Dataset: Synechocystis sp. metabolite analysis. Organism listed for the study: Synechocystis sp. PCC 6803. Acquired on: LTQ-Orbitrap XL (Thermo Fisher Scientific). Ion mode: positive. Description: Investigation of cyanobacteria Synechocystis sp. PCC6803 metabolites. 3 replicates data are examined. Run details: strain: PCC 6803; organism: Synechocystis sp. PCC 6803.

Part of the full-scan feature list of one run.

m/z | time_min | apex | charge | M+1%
171.149 | 25.59 | 7.2e5 | - | -
522.073 | 25.59 | 4.2e5 | 1 | 18
188.176 | 25.64 | 6.3e5 | - | -
391.182 | 25.64 | 2.9e5 | 1 | 13
196.095 | 25.69 | 1.6e6 | 2 | 17
540.946 | 25.86 | 7.7e5 | - | -
405.009 | 25.86 | 2.6e5 | 1 | 12
188.176 | 25.91 | 1.3e6 | 1 | 10
541.281 | 25.91 | 3.3e5 | - | -
173.043 | 25.91 | 2.4e5 | 2 | 12
540.612 | 26.02 | 8.5e5 | - | -
182.985 | 26.56 | 1.1e6 | - | -
174.160 | 26.72 | 6.8e5 | 1 | 7
203.090 | 26.83 | 5.7e5 | 2 | 18
200.076 | 27.15 | 1.4e6 | - | -
182.985 | 27.15 | 1.3e6 | - | -
991.335 | 27.15 | 2.5e5 | 1 | 40
200.076 | 27.36 | 5.8e6 | 2 | 16
298.097 | 27.36 | 4.3e6 | 1 | 12
399.144 | 27.36 | 2.2e6 | 1 | 16
201.074 | 27.42 | 2.8e5 | 2 | 13
171.149 | 28.32 | 8.1e5 | - | -
182.985 | 28.65 | 2.2e6 | - | -
419.692 | 29.51 | 2.4e5 | - | -
154.990 | 29.62 | 3.3e5 | - | -
158.961 | 29.89 | 8.6e5 | - | -
186.956 | 29.89 | 7.7e5 | 1 | 4
158.962 | 30.06 | 7.6e5 | - | -
546.168 | 30.11 | 8.1e5 | 2 | 48
154.990 | 30.26 | 4.7e5 | - | -
209.946 | 30.31 | 5.0e5 | - | -
180.990 | 30.36 | 1.2e6 | - | -
172.956 | 30.36 | 3.5e5 | 1 | 4
419.441 | 30.41 | 4.8e5 | - | -
573.127 | 30.41 | 3.9e5 | 2 | 42
558.585 | 30.50 | 2.1e6 | 3 | 91
578.311 | 30.50 | 8.2e5 | 2 | 72
159.969 | 30.50 | 7.3e5 | 1 | 4
186.981 | 30.50 | 6.0e5 | - | -
419.191 | 30.50 | 5.9e5 | 1 | 4
